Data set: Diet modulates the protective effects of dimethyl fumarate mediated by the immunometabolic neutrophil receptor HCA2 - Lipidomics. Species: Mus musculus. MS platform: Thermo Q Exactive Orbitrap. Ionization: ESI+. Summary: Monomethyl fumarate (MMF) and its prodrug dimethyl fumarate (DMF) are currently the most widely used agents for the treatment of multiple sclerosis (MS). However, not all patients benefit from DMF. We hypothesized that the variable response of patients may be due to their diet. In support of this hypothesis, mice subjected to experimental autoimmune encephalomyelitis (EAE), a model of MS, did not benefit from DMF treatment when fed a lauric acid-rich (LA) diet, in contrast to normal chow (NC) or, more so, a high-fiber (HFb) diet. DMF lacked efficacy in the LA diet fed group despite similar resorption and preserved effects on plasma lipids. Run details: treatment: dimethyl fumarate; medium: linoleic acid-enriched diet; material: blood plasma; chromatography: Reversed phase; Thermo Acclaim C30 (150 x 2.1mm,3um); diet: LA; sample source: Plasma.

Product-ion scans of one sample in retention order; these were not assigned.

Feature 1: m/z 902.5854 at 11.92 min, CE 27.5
very strong (50-100%): m/z 146.982 651.534
strong (20-50%): m/z 86.097 775.527 834.600
medium (5-20%): m/z 91.950 629.553
weak (0-5%): m/z 491.253

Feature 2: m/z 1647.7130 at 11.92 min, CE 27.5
very strong (50-100%): m/z 146.982 184.074 651.534 652.537
strong (20-50%): m/z 775.526 776.531 834.601 835.604
medium (5-20%): m/z 629.553 630.557

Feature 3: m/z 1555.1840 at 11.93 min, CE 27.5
very strong (50-100%): m/z 146.982 184.073 651.533 652.543 683.496 684.506
strong (20-50%): m/z 742.586 743.583 775.532 835.603

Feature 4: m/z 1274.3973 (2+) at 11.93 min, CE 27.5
very strong (50-100%): m/z 651.535 775.528 834.600
strong (20-50%): m/z 652.534 776.533 835.609
medium (5-20%): m/z 507.013 629.555 2218.690 2477.435

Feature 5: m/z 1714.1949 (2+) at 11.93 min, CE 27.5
very strong (50-100%): m/z 651.533 775.527 834.601
medium (5-20%): m/z 625.520 629.552 652.538 729.484 835.602 858.605 1703.913

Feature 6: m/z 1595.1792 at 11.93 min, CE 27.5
very strong (50-100%): m/z 146.982 184.074 651.535
strong (20-50%): m/z 599.506 652.538 775.533
medium (5-20%): m/z 622.720 625.519 702.906 808.584

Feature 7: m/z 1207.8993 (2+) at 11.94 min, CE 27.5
very strong (50-100%): m/z 651.536 709.518 775.525 834.600
strong (20-50%): m/z 629.555 652.536 768.585 776.530 835.604
medium (5-20%): m/z 710.519

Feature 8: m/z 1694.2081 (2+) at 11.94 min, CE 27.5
very strong (50-100%): m/z 651.534 675.530 775.528 799.531 834.598 858.600
strong (20-50%): m/z 652.540 776.535 835.604 2709.506

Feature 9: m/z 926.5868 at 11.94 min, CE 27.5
very strong (50-100%): m/z 91.952 146.982 675.535
strong (20-50%): m/z 86.097 799.521
medium (5-20%): m/z 506.654 506.723 653.553 660.135 858.595

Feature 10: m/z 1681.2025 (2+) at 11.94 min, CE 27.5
very strong (50-100%): m/z 651.534 775.527 834.600 835.604
strong (20-50%): m/z 652.540 776.535
medium (5-20%): m/z 629.553 653.545 1051.753 2694.489

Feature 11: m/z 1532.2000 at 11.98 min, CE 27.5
very strong (50-100%): m/z 184.074

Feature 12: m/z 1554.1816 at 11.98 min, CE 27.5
very strong (50-100%): m/z 651.536 683.499
strong (20-50%): m/z 146.982 537.529 742.578 775.531 834.609
medium (5-20%): m/z 184.074 625.518 709.518

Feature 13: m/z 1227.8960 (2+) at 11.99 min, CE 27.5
very strong (50-100%): m/z 651.534 775.528
strong (20-50%): m/z 625.517 652.535 749.520 808.579 834.600
medium (5-20%): m/z 626.526 629.552 835.608

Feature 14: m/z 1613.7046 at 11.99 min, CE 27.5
very strong (50-100%): m/z 184.074
strong (20-50%): m/z 651.535
medium (5-20%): m/z 146.983 629.559 652.540 709.519 775.527 834.604
weak (0-5%): m/z 185.077 198.089

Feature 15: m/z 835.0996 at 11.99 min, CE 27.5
very strong (50-100%): m/z 146.982 651.534
strong (20-50%): m/z 86.097
medium (5-20%): m/z 184.074 629.551 652.536 775.526
weak (0-5%): m/z 95.086 341.306 491.256

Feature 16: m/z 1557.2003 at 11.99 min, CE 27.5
very strong (50-100%): m/z 184.074
medium (5-20%): m/z 185.077 1151.319 1313.822
weak (0-5%): m/z 146.982 288.388 403.916 483.794 537.721 568.433

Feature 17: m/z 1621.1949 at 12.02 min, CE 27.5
very strong (50-100%): m/z 146.982 625.518 651.535 652.537
strong (20-50%): m/z 184.074 626.521 749.514 775.526 776.535 808.588

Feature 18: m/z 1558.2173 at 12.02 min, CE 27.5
very strong (50-100%): m/z 184.074
medium (5-20%): m/z 185.078

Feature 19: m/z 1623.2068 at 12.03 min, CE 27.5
very strong (50-100%): m/z 184.074
medium (5-20%): m/z 146.982 198.090 625.519 651.533 652.540 834.600
weak (0-5%): m/z 185.077 775.532 776.538

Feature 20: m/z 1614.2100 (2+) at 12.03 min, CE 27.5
very strong (50-100%): m/z 651.535 775.527 834.601
strong (20-50%): m/z 652.537 709.518 768.594 776.529 835.601
medium (5-20%): m/z 563.543 629.549

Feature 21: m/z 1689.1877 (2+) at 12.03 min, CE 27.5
very strong (50-100%): m/z 651.535 652.535 775.524 834.607
strong (20-50%): m/z 625.522 629.555 776.531 808.585 809.588 835.611

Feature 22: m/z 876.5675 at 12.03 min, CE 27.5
very strong (50-100%): m/z 86.097 146.982 625.520
strong (20-50%): m/z 91.954 184.074 603.533 749.509 808.585
medium (5-20%): m/z 91.948 143.815

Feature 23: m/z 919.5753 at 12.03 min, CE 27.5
very strong (50-100%): m/z 91.954 146.982 651.533 775.527
strong (20-50%): m/z 86.097 91.948 834.601
medium (5-20%): m/z 529.920 542.307 629.543

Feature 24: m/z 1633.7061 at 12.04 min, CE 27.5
very strong (50-100%): m/z 146.982 651.535
strong (20-50%): m/z 184.074 625.521 652.542 775.531 834.589
medium (5-20%): m/z 603.539 879.086 1065.971

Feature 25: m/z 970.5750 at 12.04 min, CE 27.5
very strong (50-100%): m/z 91.952 146.982 651.535
strong (20-50%): m/z 86.097 775.528 834.600
medium (5-20%): m/z 350.163 399.651 474.937 629.550

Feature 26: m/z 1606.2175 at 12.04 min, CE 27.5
very strong (50-100%): m/z 184.074
strong (20-50%): m/z 146.982 651.534
medium (5-20%): m/z 125.000 132.735 135.797 139.806 380.220 677.551

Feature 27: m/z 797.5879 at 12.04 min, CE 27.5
very strong (50-100%): m/z 184.074
medium (5-20%): m/z 86.097 146.982 185.077
weak (0-5%): m/z 614.520

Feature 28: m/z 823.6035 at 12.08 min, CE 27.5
very strong (50-100%): m/z 184.074
strong (20-50%): m/z 146.982
medium (5-20%): m/z 86.097 91.953 185.077 618.556 640.533

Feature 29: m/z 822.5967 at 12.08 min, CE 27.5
very strong (50-100%): m/z 184.074
strong (20-50%): m/z 146.982
medium (5-20%): m/z 86.097 617.556 639.533
weak (0-5%): m/z 91.948 91.955 185.078 763.527

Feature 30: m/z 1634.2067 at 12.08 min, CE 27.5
very strong (50-100%): m/z 651.533
strong (20-50%): m/z 146.982 184.074 639.534 652.541 775.532 834.602
medium (5-20%): m/z 625.521 629.552 776.523

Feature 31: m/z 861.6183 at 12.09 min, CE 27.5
very strong (50-100%): m/z 184.074
medium (5-20%): m/z 86.097 91.949 146.982 678.552
weak (0-5%): m/z 91.956 125.001 677.540

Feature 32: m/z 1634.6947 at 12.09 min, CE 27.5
very strong (50-100%): m/z 146.982 651.534
strong (20-50%): m/z 184.074 652.541 775.532 834.605
medium (5-20%): m/z 554.357 625.522 639.530 776.531

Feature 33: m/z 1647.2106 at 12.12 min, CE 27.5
very strong (50-100%): m/z 651.534 652.538
strong (20-50%): m/z 146.982 775.528 776.529 834.602 835.604
medium (5-20%): m/z 184.073 629.554 630.556

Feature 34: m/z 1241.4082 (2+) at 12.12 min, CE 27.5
very strong (50-100%): m/z 651.535 652.537 775.529 834.602
strong (20-50%): m/z 776.529 835.604
medium (5-20%): m/z 629.554 630.555 653.544 836.607

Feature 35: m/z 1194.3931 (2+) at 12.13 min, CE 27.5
very strong (50-100%): m/z 651.534 709.519 775.523 834.596
strong (20-50%): m/z 511.256 683.496 768.585 776.530 808.584 1756.179

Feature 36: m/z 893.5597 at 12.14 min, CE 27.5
very strong (50-100%): m/z 91.952 146.982 652.537
strong (20-50%): m/z 86.097 520.593 723.631 731.736 776.526 835.592
medium (5-20%): m/z 63.925

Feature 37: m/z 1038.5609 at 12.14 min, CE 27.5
very strong (50-100%): m/z 91.953 146.983 651.540 775.522 834.602
strong (20-50%): m/z 86.097 91.947
medium (5-20%): m/z 475.148 569.784 974.440

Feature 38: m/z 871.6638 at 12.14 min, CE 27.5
very strong (50-100%): m/z 184.074
strong (20-50%): m/z 91.948 91.954
medium (5-20%): m/z 124.892 447.391 485.462 486.414 693.405

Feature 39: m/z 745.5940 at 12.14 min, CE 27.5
very strong (50-100%): m/z 184.074
medium (5-20%): m/z 91.949 185.078 604.540
weak (0-5%): m/z 86.097 91.955

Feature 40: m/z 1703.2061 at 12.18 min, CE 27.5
very strong (50-100%): m/z 184.074
medium (5-20%): m/z 146.982 210.317 233.944 240.707 253.891 287.196 411.308 651.534 1537.380

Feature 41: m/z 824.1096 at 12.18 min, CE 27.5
very strong (50-100%): m/z 184.074
medium (5-20%): m/z 146.982
weak (0-5%): m/z 86.097 91.952 185.077

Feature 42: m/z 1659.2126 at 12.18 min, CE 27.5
very strong (50-100%): m/z 146.982 184.074 633.919 651.537 1093.463
strong (20-50%): m/z 174.095 226.418 329.087 332.977 617.833

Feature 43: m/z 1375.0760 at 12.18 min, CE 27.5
very strong (50-100%): m/z 146.982 651.535
strong (20-50%): m/z 625.520 775.528 834.599
medium (5-20%): m/z 228.250 629.550 749.506 808.567 1075.440

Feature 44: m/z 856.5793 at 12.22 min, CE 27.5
very strong (50-100%): m/z 91.949 91.955 146.983 673.517
strong (20-50%): m/z 86.097 103.917 514.969 536.130 661.051 692.613

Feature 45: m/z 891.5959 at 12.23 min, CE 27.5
very strong (50-100%): m/z 91.949 146.982 823.547
strong (20-50%): m/z 86.096 91.955 184.074 341.306 640.531 764.527
medium (5-20%): m/z 888.656

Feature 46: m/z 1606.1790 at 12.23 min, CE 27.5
very strong (50-100%): m/z 184.074
medium (5-20%): m/z 146.982 235.293 450.954 651.535 769.058 821.584 925.452 932.376 935.153

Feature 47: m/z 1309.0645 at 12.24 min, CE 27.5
very strong (50-100%): m/z 91.950
strong (20-50%): m/z 146.983 683.499 709.509
medium (5-20%): m/z 280.880 287.159 418.070 651.531 692.041 768.580

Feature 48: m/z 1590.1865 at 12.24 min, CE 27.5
very strong (50-100%): m/z 184.074
medium (5-20%): m/z 184.721 428.134 684.486 888.883
weak (0-5%): m/z 109.516 110.878 118.161 155.216 189.414

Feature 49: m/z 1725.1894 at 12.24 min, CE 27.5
very strong (50-100%): m/z 146.982 651.538 775.528
strong (20-50%): m/z 325.191 354.910 464.944 495.206 652.537 1363.646 1659.607

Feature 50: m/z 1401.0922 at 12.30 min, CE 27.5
very strong (50-100%): m/z 146.982 651.534
strong (20-50%): m/z 629.554 775.528 834.597
medium (5-20%): m/z 585.850

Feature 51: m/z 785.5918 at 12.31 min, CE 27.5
very strong (50-100%): m/z 184.074
medium (5-20%): m/z 86.097 185.078
weak (0-5%): m/z 146.982

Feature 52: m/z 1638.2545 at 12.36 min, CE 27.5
very strong (50-100%): m/z 184.074
strong (20-50%): m/z 651.535
medium (5-20%): m/z 146.982 540.690 677.552 759.536 834.608
weak (0-5%): m/z 590.715 848.690 1290.852

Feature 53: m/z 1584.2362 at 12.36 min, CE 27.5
very strong (50-100%): m/z 184.074
medium (5-20%): m/z 185.077 651.539
weak (0-5%): m/z 146.981 215.655 327.744 445.355 473.122 546.200

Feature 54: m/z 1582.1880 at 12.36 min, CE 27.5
very strong (50-100%): m/z 184.074
medium (5-20%): m/z 125.000 146.982 599.253 651.540 776.530
weak (0-5%): m/z 164.345 405.561 436.686 555.332

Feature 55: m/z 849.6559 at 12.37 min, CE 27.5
very strong (50-100%): m/z 184.074
medium (5-20%): m/z 86.097 91.948 91.954 146.983 185.078 409.319 666.562
weak (0-5%): m/z 233.765 366.147

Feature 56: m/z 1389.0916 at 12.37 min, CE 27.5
very strong (50-100%): m/z 146.982 639.531
strong (20-50%): m/z 326.803 538.910 585.236 792.918 938.889 1002.352 1312.514

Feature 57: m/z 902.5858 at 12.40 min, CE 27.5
very strong (50-100%): m/z 651.535
strong (20-50%): m/z 86.097 146.982 775.525
medium (5-20%): m/z 91.953 341.305 629.553 834.602
weak (0-5%): m/z 491.250

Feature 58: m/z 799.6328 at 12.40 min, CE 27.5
very strong (50-100%): m/z 184.074
strong (20-50%): m/z 185.078
medium (5-20%): m/z 186.078
weak (0-5%): m/z 86.097

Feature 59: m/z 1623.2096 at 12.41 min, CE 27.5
very strong (50-100%): m/z 184.074
medium (5-20%): m/z 146.982 627.533 651.541 652.540
weak (0-5%): m/z 125.000 812.617 834.602 835.602 1294.181

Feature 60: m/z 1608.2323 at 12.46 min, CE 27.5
very strong (50-100%): m/z 184.074
medium (5-20%): m/z 185.078

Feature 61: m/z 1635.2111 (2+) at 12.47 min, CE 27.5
very strong (50-100%): m/z 651.532 652.543 775.526 834.602 835.609
strong (20-50%): m/z 639.536 763.528 776.535 822.602 823.605

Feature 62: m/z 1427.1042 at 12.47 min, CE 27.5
very strong (50-100%): m/z 651.535
strong (20-50%): m/z 146.982 775.525 834.597
medium (5-20%): m/z 341.308 629.546
weak (0-5%): m/z 327.911 1289.393

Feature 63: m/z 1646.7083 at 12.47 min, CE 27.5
very strong (50-100%): m/z 651.535
strong (20-50%): m/z 775.527 834.601
medium (5-20%): m/z 146.982 341.306 629.553 652.537
weak (0-5%): m/z 198.090 491.253 835.606

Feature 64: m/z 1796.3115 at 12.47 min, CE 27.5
very strong (50-100%): m/z 184.074
weak (0-5%): m/z 125.000 185.077 812.623 819.888 1128.166 1665.291

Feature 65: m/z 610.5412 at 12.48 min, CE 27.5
very strong (50-100%): m/z 91.952
strong (20-50%): m/z 298.117 299.105 339.295 394.202 471.250
medium (5-20%): m/z 51.038 262.900

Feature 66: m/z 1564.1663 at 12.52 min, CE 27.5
very strong (50-100%): m/z 184.074
weak (0-5%): m/z 125.000 812.624 1197.805

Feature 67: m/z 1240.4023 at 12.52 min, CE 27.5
very strong (50-100%): m/z 651.534
strong (20-50%): m/z 86.097 146.982 775.530 834.602
medium (5-20%): m/z 91.949 341.306 491.256 629.552 652.534

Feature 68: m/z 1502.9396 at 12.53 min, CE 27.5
very strong (50-100%): m/z 186.077 204.087
strong (20-50%): m/z 126.055 138.056 205.090 264.270 265.272
medium (5-20%): m/z 144.066 206.093 290.089

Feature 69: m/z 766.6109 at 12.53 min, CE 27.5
very strong (50-100%): m/z 184.074
weak (0-5%): m/z 86.097

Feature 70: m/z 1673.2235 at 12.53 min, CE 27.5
very strong (50-100%): m/z 651.537 677.549
strong (20-50%): m/z 146.982 652.539 678.556 775.531 776.536 801.548 835.609 860.616

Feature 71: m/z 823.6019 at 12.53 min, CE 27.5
very strong (50-100%): m/z 184.074
medium (5-20%): m/z 86.097 146.982 185.078 640.539
weak (0-5%): m/z 618.553

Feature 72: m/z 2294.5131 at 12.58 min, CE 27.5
very strong (50-100%): m/z 184.074
weak (0-5%): m/z 624.578 651.537 812.629

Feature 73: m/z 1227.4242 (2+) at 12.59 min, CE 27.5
very strong (50-100%): m/z 624.572 651.534 748.563 775.529 834.599
strong (20-50%): m/z 652.536 749.573 807.639 835.602
medium (5-20%): m/z 625.580

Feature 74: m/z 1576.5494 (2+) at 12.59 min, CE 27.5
very strong (50-100%): m/z 651.533 1197.796 1198.803
strong (20-50%): m/z 652.540 775.523 834.608 835.610
medium (5-20%): m/z 776.530 898.853 1199.814

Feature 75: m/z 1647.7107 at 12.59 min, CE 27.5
very strong (50-100%): m/z 651.534 652.538
strong (20-50%): m/z 146.982 775.528 776.531 834.601 835.603
medium (5-20%): m/z 341.306 629.553 630.556

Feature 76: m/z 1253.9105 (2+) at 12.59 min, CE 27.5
very strong (50-100%): m/z 651.535 834.600
strong (20-50%): m/z 652.541 677.550 775.532 776.535 801.551 835.597 860.607 1199.484

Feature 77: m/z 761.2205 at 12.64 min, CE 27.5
very strong (50-100%): m/z 184.074
medium (5-20%): m/z 185.078
weak (0-5%): m/z 86.097 299.063

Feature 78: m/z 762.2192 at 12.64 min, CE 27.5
very strong (50-100%): m/z 184.074
weak (0-5%): m/z 86.097

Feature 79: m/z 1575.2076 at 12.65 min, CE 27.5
very strong (50-100%): m/z 184.074
medium (5-20%): m/z 185.078

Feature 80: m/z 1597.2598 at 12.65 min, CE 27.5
very strong (50-100%): m/z 184.074
medium (5-20%): m/z 146.982 601.514 624.569 625.579 651.534 652.537 725.515 749.569 834.599

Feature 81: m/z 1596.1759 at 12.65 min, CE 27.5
very strong (50-100%): m/z 146.982 601.517 624.569 651.536 748.563
strong (20-50%): m/z 625.582 749.573 775.525 784.585 834.601

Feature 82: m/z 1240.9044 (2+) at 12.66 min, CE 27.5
very strong (50-100%): m/z 651.533
strong (20-50%): m/z 652.538 775.527 834.603
medium (5-20%): m/z 341.305 622.291 624.571 776.526 835.607 2046.511

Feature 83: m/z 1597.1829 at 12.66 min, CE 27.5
very strong (50-100%): m/z 184.074
strong (20-50%): m/z 146.982
medium (5-20%): m/z 601.518 624.573 625.582 651.534 652.539 725.513 749.572 775.525

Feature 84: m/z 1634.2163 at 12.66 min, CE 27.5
very strong (50-100%): m/z 146.982 184.073 651.535 834.598
strong (20-50%): m/z 624.575 639.530 652.541 763.528 775.527 1415.841

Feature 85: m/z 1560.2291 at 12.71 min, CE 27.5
very strong (50-100%): m/z 184.074
weak (0-5%): m/z 125.000 751.523 772.626

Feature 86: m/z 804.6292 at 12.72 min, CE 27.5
very strong (50-100%): m/z 184.074
medium (5-20%): m/z 91.951

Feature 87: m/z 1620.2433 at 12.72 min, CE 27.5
very strong (50-100%): m/z 146.982 624.572 627.537 810.605
strong (20-50%): m/z 184.074 605.554 628.535 651.534 748.562 749.567

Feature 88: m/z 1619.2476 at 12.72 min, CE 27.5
very strong (50-100%): m/z 146.982 184.074 624.574 627.538 748.570
strong (20-50%): m/z 605.558 651.537 807.641 1116.897 1338.167

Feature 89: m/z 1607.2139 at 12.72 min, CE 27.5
very strong (50-100%): m/z 184.074
strong (20-50%): m/z 146.982 185.077 627.537 751.537 810.600
medium (5-20%): m/z 415.742 487.159 704.196 1271.239

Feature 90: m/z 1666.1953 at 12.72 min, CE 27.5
very strong (50-100%): m/z 146.982 627.534 628.542 751.527 810.601 811.610
strong (20-50%): m/z 605.557 606.560 752.535 1503.072

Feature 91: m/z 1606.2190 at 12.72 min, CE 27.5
very strong (50-100%): m/z 184.074
medium (5-20%): m/z 146.982 185.077 186.078 454.009 627.538 751.532 759.533 810.607 1504.145

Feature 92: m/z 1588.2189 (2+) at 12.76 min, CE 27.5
very strong (50-100%): m/z 627.533 751.527 810.600
strong (20-50%): m/z 504.346 605.553 628.538 752.529 788.621 811.604
medium (5-20%): m/z 789.622

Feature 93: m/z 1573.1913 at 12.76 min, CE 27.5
very strong (50-100%): m/z 184.074
medium (5-20%): m/z 146.982 627.534
weak (0-5%): m/z 601.515 628.538 751.528 784.586 785.586 810.603

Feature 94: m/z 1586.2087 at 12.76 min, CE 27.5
very strong (50-100%): m/z 184.074
strong (20-50%): m/z 146.982 627.533 751.525
medium (5-20%): m/z 198.089 605.553 628.539 752.537 810.603 811.607

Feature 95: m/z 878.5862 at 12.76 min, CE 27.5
very strong (50-100%): m/z 146.982 627.534
strong (20-50%): m/z 86.097 91.954 605.552 751.527 810.604
medium (5-20%): m/z 91.948
weak (0-5%): m/z 184.073 517.209

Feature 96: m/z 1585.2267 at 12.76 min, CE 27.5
very strong (50-100%): m/z 184.074
strong (20-50%): m/z 146.982
medium (5-20%): m/z 598.561 605.554 627.535 628.542 722.558 751.531 810.597 811.608

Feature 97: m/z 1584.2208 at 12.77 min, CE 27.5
very strong (50-100%): m/z 184.074
medium (5-20%): m/z 146.981 598.560 605.550 627.536 722.553 751.527 810.604
weak (0-5%): m/z 550.462 1233.812

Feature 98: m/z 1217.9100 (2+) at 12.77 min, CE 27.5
very strong (50-100%): m/z 627.536 751.528 810.601
strong (20-50%): m/z 605.553 628.540 653.547 752.534 777.539 811.602 836.619

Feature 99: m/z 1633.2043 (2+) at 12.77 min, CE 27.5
very strong (50-100%): m/z 627.537 810.601
strong (20-50%): m/z 605.556 628.541 751.527 752.532 811.604
medium (5-20%): m/z 812.606 1661.614 2282.665

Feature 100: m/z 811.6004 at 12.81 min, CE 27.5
very strong (50-100%): m/z 184.074
strong (20-50%): m/z 146.982
medium (5-20%): m/z 86.097 606.557 628.538
weak (0-5%): m/z 91.952 752.531
